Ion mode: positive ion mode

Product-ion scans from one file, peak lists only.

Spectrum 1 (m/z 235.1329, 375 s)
235.1329 → 100

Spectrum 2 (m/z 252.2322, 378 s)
252.2322 → 100

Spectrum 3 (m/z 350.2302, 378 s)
350.2302 → 100

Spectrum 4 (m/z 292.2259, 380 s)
292.2271 → 100

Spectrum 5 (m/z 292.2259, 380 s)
66.0106 → 4 | 79.0608 → 4 | 84.0942 → 4 | 292.2249 → 100

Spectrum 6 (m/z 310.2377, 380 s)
310.2378 → 100

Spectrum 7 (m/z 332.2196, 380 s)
332.2197 → 100

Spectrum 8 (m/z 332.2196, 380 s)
74.0932 → 1 | 105.0577 → 1 | 127.1282 → 1 | 220.1292 → 1 | 332.2196 → 100

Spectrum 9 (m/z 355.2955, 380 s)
355.2956 → 100

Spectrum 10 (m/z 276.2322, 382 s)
276.2322 → 100

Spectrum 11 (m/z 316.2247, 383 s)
316.2248 → 100

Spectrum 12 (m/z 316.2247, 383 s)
60.0452 → 6 | 74.0936 → 3 | 316.2245 → 100

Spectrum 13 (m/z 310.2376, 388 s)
310.2377 → 100

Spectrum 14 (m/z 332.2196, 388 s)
332.2196 → 100

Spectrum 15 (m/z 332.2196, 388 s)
59.9431 → 2 | 89.0574 → 2 | 113.9435 → 2 | 130.8270 → 2 | 134.8692 → 2 | 139.0978 → 2 | 332.2195 → 100

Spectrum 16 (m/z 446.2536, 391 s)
446.2534 → 100

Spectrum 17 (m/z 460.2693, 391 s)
460.2690 → 100

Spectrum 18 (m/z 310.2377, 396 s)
310.2377 → 100

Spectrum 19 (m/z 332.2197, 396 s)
332.2196 → 100

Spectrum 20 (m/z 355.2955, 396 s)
355.2955 → 100

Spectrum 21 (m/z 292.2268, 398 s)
292.2269 → 100

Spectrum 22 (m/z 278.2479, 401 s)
278.2479 → 100

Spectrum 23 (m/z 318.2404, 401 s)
318.2404 → 100

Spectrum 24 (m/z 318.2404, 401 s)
60.0452 → 3 | 78.9259 → 2 | 318.2404 → 100

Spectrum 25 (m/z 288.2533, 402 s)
288.2533 → 100

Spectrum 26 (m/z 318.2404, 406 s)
318.2404 → 100

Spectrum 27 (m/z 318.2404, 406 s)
65.0890 → 1 | 74.0979 → 1 | 273.0575 → 1 | 318.2401 → 100

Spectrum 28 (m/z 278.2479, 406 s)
278.2479 → 100

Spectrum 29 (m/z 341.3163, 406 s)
341.3163 → 100

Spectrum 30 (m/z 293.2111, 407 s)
293.2112 → 100

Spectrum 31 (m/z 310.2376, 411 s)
310.2377 → 100

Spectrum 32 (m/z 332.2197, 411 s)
332.2196 → 100

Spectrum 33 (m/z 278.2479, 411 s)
278.2480 → 100

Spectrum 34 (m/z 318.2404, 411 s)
318.2404 → 100

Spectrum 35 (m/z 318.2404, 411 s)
74.1027 → 1 | 96.8334 → 1 | 318.2403 → 100

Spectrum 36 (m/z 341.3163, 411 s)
341.3163 → 100

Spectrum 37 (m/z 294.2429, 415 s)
294.2429 → 100

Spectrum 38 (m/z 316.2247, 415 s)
316.2247 → 100

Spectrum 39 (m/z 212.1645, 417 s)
212.1645 → 100

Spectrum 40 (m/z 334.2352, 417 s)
334.2352 → 100

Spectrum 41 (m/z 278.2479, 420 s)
278.2480 → 100

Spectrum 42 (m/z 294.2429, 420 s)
294.2429 → 100

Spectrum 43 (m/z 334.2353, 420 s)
334.2353 → 100

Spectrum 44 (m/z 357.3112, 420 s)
357.3112 → 100

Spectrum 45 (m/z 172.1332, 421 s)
172.1332 → 100

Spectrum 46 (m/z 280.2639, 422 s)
280.2638 → 100

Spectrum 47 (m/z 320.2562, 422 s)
320.2562 → 100

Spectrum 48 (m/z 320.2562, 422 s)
51.5550 → 3 | 74.1020 → 4 | 96.8335 → 4 | 209.4133 → 3 | 320.2559 → 100

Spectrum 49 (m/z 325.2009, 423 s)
325.2009 → 100

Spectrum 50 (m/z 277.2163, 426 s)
277.2163 → 100

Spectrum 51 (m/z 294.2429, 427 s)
294.2430 → 100

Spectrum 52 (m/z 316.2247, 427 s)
316.2249 → 100

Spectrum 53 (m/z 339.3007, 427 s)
339.3008 → 100

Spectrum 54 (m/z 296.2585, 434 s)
296.2585 → 100

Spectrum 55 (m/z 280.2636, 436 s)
280.2636 → 100

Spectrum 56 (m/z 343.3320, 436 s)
343.3320 → 100

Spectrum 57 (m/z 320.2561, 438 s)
320.2561 → 100

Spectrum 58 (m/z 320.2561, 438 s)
72.7087 → 1 | 96.8308 → 1 | 96.8369 → 3 | 230.9186 → 1 | 320.2561 → 100

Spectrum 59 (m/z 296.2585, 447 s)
296.2586 → 100

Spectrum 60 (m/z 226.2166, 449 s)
226.2165 → 100

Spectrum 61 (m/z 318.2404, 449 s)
318.2404 → 100

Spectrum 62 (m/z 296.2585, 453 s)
296.2585 → 100

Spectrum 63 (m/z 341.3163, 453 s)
341.3163 → 100
